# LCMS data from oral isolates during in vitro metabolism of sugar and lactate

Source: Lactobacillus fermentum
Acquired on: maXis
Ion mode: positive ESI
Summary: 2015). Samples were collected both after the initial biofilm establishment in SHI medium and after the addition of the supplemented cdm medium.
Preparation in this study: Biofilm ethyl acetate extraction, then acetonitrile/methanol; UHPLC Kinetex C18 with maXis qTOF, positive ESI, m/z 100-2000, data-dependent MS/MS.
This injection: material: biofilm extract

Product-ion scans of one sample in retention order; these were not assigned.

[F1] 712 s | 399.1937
126.955	45%;
171.931	40%;
172.116	100%;
187.002	44%;
191.175	42%;
199.095	40%;
205.070	45%;
209.152	53%;
215.175	43%;
243.129	42%;
252.860	59%;
261.138	59%;
282.178	55%;
318.994	48%;
319.188	48%;
320.190	51%;
321.218	57%;
325.209	45%;
338.272	40%;
339.016	41%;
339.207	45%;
339.262	40%;
339.408	40%;
341.230	41%;
345.242	68%;
346.255	42%;
352.224	40%;
355.213	54%;
358.015	45%;
358.237	57%;
368.996	40%;
371.232	81%;
381.227	77%;
381.389	45%;
397.185	42%;
397.284	40%

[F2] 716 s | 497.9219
109.098	14%;
111.117	12%;
124.125	18%;
125.100	19%;
172.061	17%;
173.078	100%;
181.156	14%;
185.118	13%;
211.155	13%;
257.179	13%;
316.762	12%;
331.774	14%;
332.274	13%;
336.270	12%;
336.770	12%;
340.777	65%;
341.210	12%;
341.281	57%;
341.779	23%;
342.263	11%;
343.265	12%;
348.310	24%;
349.313	15%;
349.785	23%;
350.801	16%;
351.298	14%;
352.198	11%;
354.269	18%;
361.798	18%;
366.262	33%;
385.293	14%;
394.180	13%;
486.722	12%;
494.566	13%;
495.508	14%;
495.567	58%

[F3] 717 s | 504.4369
129.092	13%;
149.132	14%;
175.955	13%;
179.030	14%;
193.140	12%;
210.218	14%;
213.183	12%;
310.314	15%;
325.292	17%;
328.325	15%;
329.321	12%;
331.772	14%;
332.278	23%;
336.255	22%;
340.776	28%;
341.282	20%;
341.788	11%;
342.786	15%;
345.844	15%;
347.291	60%;
348.306	15%;
349.086	11%;
353.884	12%;
356.265	13%;
357.815	12%;
360.217	13%;
366.027	13%;
366.267	43%;
366.313	12%;
373.301	11%;
384.274	18%;
412.279	16%;
468.891	14%;
487.447	11%;
501.743	12%;
504.438	100%

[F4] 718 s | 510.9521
123.114	6%;
126.066	8%;
155.067	7%;
217.958	10%;
299.114	7%;
310.012	6%;
311.307	11%;
312.312	8%;
316.777	8%;
325.292	6%;
328.321	13%;
336.257	9%;
340.245	6%;
347.293	45%;
347.352	7%;
347.794	39%;
348.284	7%;
348.310	7%;
353.802	8%;
354.267	10%;
355.269	10%;
355.305	8%;
356.300	22%;
357.304	12%;
366.268	49%;
366.359	7%;
367.277	22%;
372.277	17%;
378.685	8%;
384.277	17%;
385.280	13%;
396.297	7%;
486.305	6%;
494.149	8%;
508.579	13%;
510.950	100%

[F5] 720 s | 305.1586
105.070	8%;
133.096	6%;
135.122	11%;
149.129	6%;
163.109	8%;
163.150	8%;
184.888	6%;
192.068	5%;
201.128	9%;
218.196	11%;
230.056	5%;
241.113	7%;
265.107	8%;
284.027	5%;
287.232	5%;
305.157	100%

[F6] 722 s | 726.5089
116.050	22%;
118.044	27%;
151.144	14%;
153.167	19%;
172.113	36%;
173.111	26%;
174.109	11%;
190.961	15%;
216.928	12%;
253.015	11%;
275.895	11%;
309.197	17%;
329.245	14%;
345.907	13%;
348.013	12%;
350.303	16%;
370.144	12%;
395.054	12%;
396.920	14%;
399.191	100%;
399.278	13%;
400.197	25%;
401.183	19%;
413.262	11%;
473.926	16%;
487.241	11%;
528.879	15%;
544.193	15%;
589.550	13%;
611.397	11%;
612.835	12%;
622.892	12%;
648.471	11%;
687.508	13%;
694.451	19%;
694.927	11%

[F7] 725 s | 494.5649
134.999	5%;
204.085	5%;
226.184	8%;
226.957	7%;
229.010	7%;
270.323	9%;
282.128	6%;
288.921	6%;
290.113	7%;
298.948	4%;
309.214	6%;
315.227	6%;
325.285	7%;
327.831	8%;
335.216	6%;
352.314	6%;
364.905	8%;
366.884	5%;
382.762	5%;
383.323	3%;
403.161	8%;
412.283	7%;
426.848	8%;
434.273	5%;
450.302	6%;
457.247	8%;
464.763	8%;
471.982	6%;
492.146	7%;
492.453	6%;
494.563	100%

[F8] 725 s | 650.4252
177.107	12%;
226.948	12%;
252.873	10%;
264.265	14%;
280.266	11%;
306.873	12%;
310.180	17%;
321.898	8%;
322.274	11%;
326.168	9%;
328.314	11%;
337.259	10%;
350.262	10%;
350.297	10%;
380.833	11%;
382.848	9%;
388.880	12%;
415.242	9%;
416.244	12%;
441.310	9%;
503.157	10%;
510.869	8%;
563.805	13%;
582.861	10%;
584.943	8%;
592.147	11%;
605.966	9%;
606.157	9%;
608.025	12%;
620.921	13%;
639.823	9%;
647.463	14%;
647.564	11%;
648.384	9%;
648.440	10%;
650.420	100%

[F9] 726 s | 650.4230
134.092	9%;
161.022	9%;
199.073	12%;
262.918	13%;
282.268	9%;
282.891	12%;
287.165	11%;
300.910	9%;
319.250	12%;
322.275	9%;
331.876	9%;
334.677	10%;
349.127	10%;
350.301	14%;
361.340	9%;
366.142	10%;
367.224	11%;
399.203	9%;
410.156	10%;
418.314	10%;
420.160	11%;
444.892	11%;
447.907	9%;
450.983	9%;
458.810	12%;
460.679	10%;
474.372	10%;
513.942	10%;
514.930	9%;
529.314	9%;
580.389	9%;
582.799	9%;
584.766	10%;
618.320	12%;
629.555	10%;
650.422	100%

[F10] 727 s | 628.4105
108.018	8%;
131.067	10%;
166.086	10%;
200.948	11%;
226.215	9%;
226.958	10%;
237.935	11%;
240.956	10%;
301.197	8%;
310.307	8%;
325.206	10%;
328.321	11%;
337.269	8%;
343.207	10%;
350.307	8%;
350.885	10%;
378.135	9%;
392.972	10%;
393.308	8%;
409.886	8%;
420.899	10%;
439.235	8%;
441.930	11%;
492.933	9%;
499.134	8%;
543.835	12%;
561.870	10%;
569.585	9%;
582.564	14%;
584.491	9%;
588.468	10%;
591.358	8%;
603.999	9%;
609.342	10%;
625.064	9%;
628.408	100%

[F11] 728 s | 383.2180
105.072	15%;
116.046	12%;
134.064	8%;
146.076	14%;
149.133	13%;
167.990	14%;
172.056	9%;
172.114	89%;
173.120	15%;
174.110	12%;
198.150	14%;
223.086	12%;
246.946	12%;
270.271	11%;
271.244	11%;
272.971	14%;
295.199	6%;
303.796	6%;
309.200	9%;
315.895	15%;
335.172	8%;
336.836	10%;
343.221	7%;
366.298	9%;
381.327	7%;
383.214	100%

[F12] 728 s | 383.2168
59.986	9%;
116.051	30%;
117.069	9%;
118.049	7%;
123.114	9%;
149.038	11%;
156.135	9%;
170.093	7%;
172.115	100%;
173.119	14%;
178.999	10%;
193.156	8%;
202.112	8%;
202.987	10%;
213.148	10%;
215.012	5%;
216.998	8%;
234.930	4%;
247.118	9%;
250.118	6%;
268.863	8%;
287.121	5%;
306.856	11%;
312.674	9%;
329.130	6%;
340.175	8%;
342.219	9%;
343.129	10%;
344.284	12%;
345.271	7%;
346.870	6%;
351.034	7%;
360.346	4%;
366.187	7%;
381.288	20%;
383.215	94%

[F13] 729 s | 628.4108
109.098	9%;
186.121	12%;
199.140	7%;
282.275	6%;
302.808	7%;
306.957	7%;
309.214	16%;
333.226	9%;
337.278	8%;
339.288	22%;
339.651	7%;
340.280	6%;
342.197	7%;
343.052	10%;
345.115	7%;
350.244	7%;
350.303	8%;
354.866	8%;
391.227	6%;
424.893	8%;
437.239	6%;
440.132	8%;
441.126	7%;
478.359	7%;
490.312	8%;
513.279	7%;
514.790	7%;
554.839	9%;
575.772	8%;
583.549	8%;
585.458	8%;
599.176	6%;
606.868	12%;
625.393	7%;
625.427	7%;
628.402	100%

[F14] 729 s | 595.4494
117.088	7%;
172.119	8%;
239.158	9%;
243.235	6%;
273.181	8%;
282.285	7%;
292.181	8%;
307.201	10%;
309.217	100%;
309.281	11%;
310.219	13%;
310.295	11%;
311.243	6%;
312.199	5%;
312.236	7%;
320.917	9%;
326.956	8%;
327.225	10%;
327.918	11%;
328.223	17%;
336.923	9%;
341.082	7%;
357.334	8%;
382.112	6%;
383.230	7%;
426.939	7%;
449.218	8%;
451.072	8%;
465.837	8%;
489.889	6%;
506.775	9%;
517.875	6%;
579.474	7%;
592.457	16%;
593.586	6%;
595.452	6%

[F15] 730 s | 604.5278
107.048	8%;
133.990	7%;
184.071	6%;
213.916	7%;
248.882	7%;
270.972	8%;
281.189	6%;
282.225	7%;
282.292	10%;
289.252	5%;
294.933	7%;
313.181	7%;
315.213	8%;
319.229	5%;
321.234	6%;
323.256	17%;
334.287	8%;
335.257	7%;
352.314	7%;
382.879	7%;
383.939	8%;
397.245	6%;
432.260	5%;
445.305	5%;
489.743	5%;
543.353	5%;
585.367	10%;
602.146	5%;
602.428	8%;
602.502	7%;
602.722	5%;
604.527	100%

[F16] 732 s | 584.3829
161.133	11%;
164.140	10%;
200.953	12%;
242.856	11%;
244.986	8%;
249.181	8%;
270.988	9%;
274.083	10%;
282.279	78%;
283.279	11%;
286.245	10%;
300.289	21%;
301.297	10%;
304.928	8%;
308.305	8%;
313.315	8%;
335.249	7%;
336.248	8%;
336.325	7%;
352.023	11%;
371.232	7%;
390.872	7%;
475.916	8%;
480.783	11%;
498.778	9%;
518.926	9%;
564.536	9%;
565.534	8%;
566.478	9%;
566.531	7%;
581.882	10%;
582.256	7%;
582.304	8%;
582.487	7%;
582.546	21%;
584.383	100%

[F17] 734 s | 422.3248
113.026	10%;
123.114	9%;
137.137	10%;
145.073	12%;
147.117	10%;
157.101	7%;
181.065	10%;
184.069	7%;
201.156	6%;
210.137	7%;
210.186	5%;
214.913	6%;
241.228	7%;
273.263	8%;
288.917	6%;
292.923	6%;
310.307	24%;
321.156	6%;
331.220	6%;
332.224	5%;
332.287	11%;
334.302	7%;
357.981	9%;
365.147	19%;
366.709	7%;
381.692	9%;
382.272	9%;
383.198	9%;
383.292	6%;
383.440	8%;
385.250	7%;
419.289	7%;
422.322	100%

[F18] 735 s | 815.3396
116.052	11%;
140.143	7%;
172.115	35%;
173.133	4%;
174.115	7%;
184.073	100%;
185.077	8%;
186.086	4%;
252.051	4%;
265.957	4%;
279.943	5%;
280.162	4%;
285.038	9%;
287.313	4%;
289.029	4%;
301.217	4%;
335.247	5%;
385.051	5%;
400.205	4%;
439.132	87%;
440.132	12%;
441.130	43%;
442.132	8%;
443.130	6%;
446.876	4%;
454.871	5%;
472.912	5%;
477.332	4%;
524.316	4%;
545.019	4%;
659.307	4%;
726.821	5%;
767.845	4%;
812.655	4%;
812.678	4%;
813.688	22%

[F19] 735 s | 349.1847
135.006	6%;
142.077	6%;
216.925	9%;
287.853	5%;
307.203	12%;
309.213	10%;
311.236	13%;
314.733	8%;
319.144	5%;
330.847	8%;
331.147	5%;
331.234	6%;
347.178	6%;
349.184	100%

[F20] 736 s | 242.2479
107.083	13%;
153.927	8%;
156.994	10%;
158.960	12%;
159.120	10%;
161.990	15%;
202.888	12%;
203.143	11%;
221.157	9%;
226.179	11%;
240.196	19%;
242.248	100%

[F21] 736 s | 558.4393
102.090	18%;
119.080	12%;
128.957	9%;
130.937	11%;
135.004	7%;
155.995	8%;
173.078	10%;
187.146	7%;
203.092	9%;
230.249	13%;
256.262	100%;
257.266	29%;
274.281	12%;
287.836	8%;
331.151	13%;
352.897	10%;
364.012	9%;
365.845	8%;
372.283	8%;
376.214	9%;
413.290	9%;
420.874	10%;
424.836	9%;
455.262	7%;
467.879	9%;
471.779	11%;
475.760	13%;
486.841	8%;
532.588	8%;
540.027	8%;
544.490	8%;
555.331	12%;
556.237	7%;
556.387	10%;
556.589	8%;
558.433	79%

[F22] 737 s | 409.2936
109.098	8%;
113.020	5%;
119.085	6%;
135.001	6%;
174.855	7%;
184.073	12%;
184.888	5%;
226.948	5%;
250.886	5%;
264.266	11%;
265.275	7%;
267.999	5%;
270.975	4%;
275.162	7%;
306.832	5%;
310.303	6%;
319.259	17%;
320.261	6%;
350.288	5%;
351.112	4%;
359.232	5%;
359.262	6%;
367.224	9%;
367.270	8%;
383.900	7%;
385.203	6%;
392.219	6%;
407.251	7%;
407.315	15%;
407.368	6%;
409.292	100%

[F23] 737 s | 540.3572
106.088	8%;
188.106	12%;
194.936	9%;
200.946	9%;
228.230	8%;
234.875	10%;
243.108	9%;
270.973	10%;
282.275	8%;
294.933	9%;
295.210	8%;
299.172	10%;
309.196	9%;
311.296	9%;
312.294	8%;
327.669	11%;
337.848	9%;
353.129	9%;
356.833	8%;
396.309	8%;
409.342	9%;
416.858	8%;
417.240	12%;
444.829	7%;
471.109	10%;
472.916	13%;
476.294	9%;
477.341	8%;
492.562	9%;
498.285	10%;
537.394	8%;
537.577	35%;
537.634	13%;
538.424	7%;
538.585	8%;
540.350	100%

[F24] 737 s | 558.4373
134.066	8%;
166.988	6%;
174.080	8%;
184.077	4%;
203.094	6%;
216.928	6%;
221.104	7%;
256.016	5%;
256.262	100%;
256.302	7%;
257.224	5%;
257.265	18%;
258.275	13%;
264.168	4%;
266.889	8%;
270.980	7%;
274.090	4%;
277.998	5%;
301.279	5%;
311.858	6%;
354.896	4%;
355.331	4%;
382.307	5%;
401.875	5%;
421.904	5%;
481.363	6%;
514.853	5%;
516.748	7%;
517.336	6%;
532.303	5%;
537.357	5%;
540.420	5%;
555.453	4%;
555.545	5%;
556.448	5%;
558.434	71%

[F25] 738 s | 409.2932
113.022	7%;
116.964	10%;
134.999	9%;
184.071	8%;
205.909	6%;
220.939	11%;
250.174	8%;
264.267	8%;
265.071	7%;
313.164	5%;
315.750	8%;
319.256	7%;
320.261	8%;
344.687	9%;
354.226	7%;
371.167	7%;
390.943	5%;
394.659	6%;
398.853	6%;
405.214	4%;
407.307	7%;
409.293	100%

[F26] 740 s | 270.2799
119.084	9%;
120.088	9%;
123.116	9%;
128.948	8%;
131.085	6%;
143.087	10%;
157.099	8%;
158.962	6%;
159.111	9%;
165.164	9%;
171.120	6%;
184.096	4%;
186.186	4%;
187.866	6%;
188.972	6%;
191.175	11%;
192.002	7%;
196.124	8%;
217.198	6%;
222.979	3%;
230.948	8%;
270.278	100%

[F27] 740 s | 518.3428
134.997	9%;
172.108	9%;
173.099	16%;
270.275	8%;
283.256	10%;
290.059	11%;
307.236	8%;
329.256	12%;
362.920	11%;
379.355	11%;
383.935	9%;
391.750	10%;
449.303	9%;
453.315	9%;
454.867	11%;
457.366	10%;
469.797	11%;
476.324	11%;
477.346	9%;
479.143	11%;
479.180	10%;
479.357	12%;
480.368	11%;
501.578	8%;
504.587	9%;
506.659	8%;
515.391	28%;
516.146	9%;
516.463	8%;
516.752	10%;
518.337	100%

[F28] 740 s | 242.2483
98.096	10%;
161.965	13%;
170.083	8%;
203.140	10%;
224.145	10%;
224.199	8%;
224.243	10%;
240.135	11%;
240.195	18%;
242.247	100%

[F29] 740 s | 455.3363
140.141	17%;
162.140	9%;
167.014	12%;
172.114	9%;
184.977	9%;
198.972	10%;
220.023	13%;
234.037	9%;
236.151	14%;
252.045	15%;
282.282	12%;
294.229	14%;
304.025	9%;
305.018	16%;
321.870	10%;
328.184	9%;
386.869	8%;
387.026	11%;
399.175	15%;
399.247	11%;
412.138	11%;
413.142	12%;
413.266	9%;
413.743	14%;
417.277	8%;
420.315	10%;
433.138	10%;
433.212	14%;
435.311	15%;
436.408	13%;
452.459	11%;
452.512	9%;
453.179	8%;
453.400	14%;
453.515	9%;
455.333	100%

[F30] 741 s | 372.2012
96.081	17%;
97.084	4%;
97.099	4%;
105.074	5%;
110.096	5%;
112.116	4%;
115.084	10%;
116.085	8%;
133.097	9%;
137.004	5%;
138.034	4%;
139.136	58%;
140.140	24%;
147.111	4%;
149.127	4%;
151.091	5%;
152.142	4%;
161.125	4%;
162.909	5%;
164.107	5%;
172.115	5%;
200.084	8%;
206.201	5%;
208.211	4%;
210.091	5%;
216.190	5%;
217.183	5%;
220.214	4%;
235.244	4%;
244.078	10%;
260.075	12%;
273.253	5%;
331.220	4%;
369.344	4%;
370.357	7%;
372.199	100%
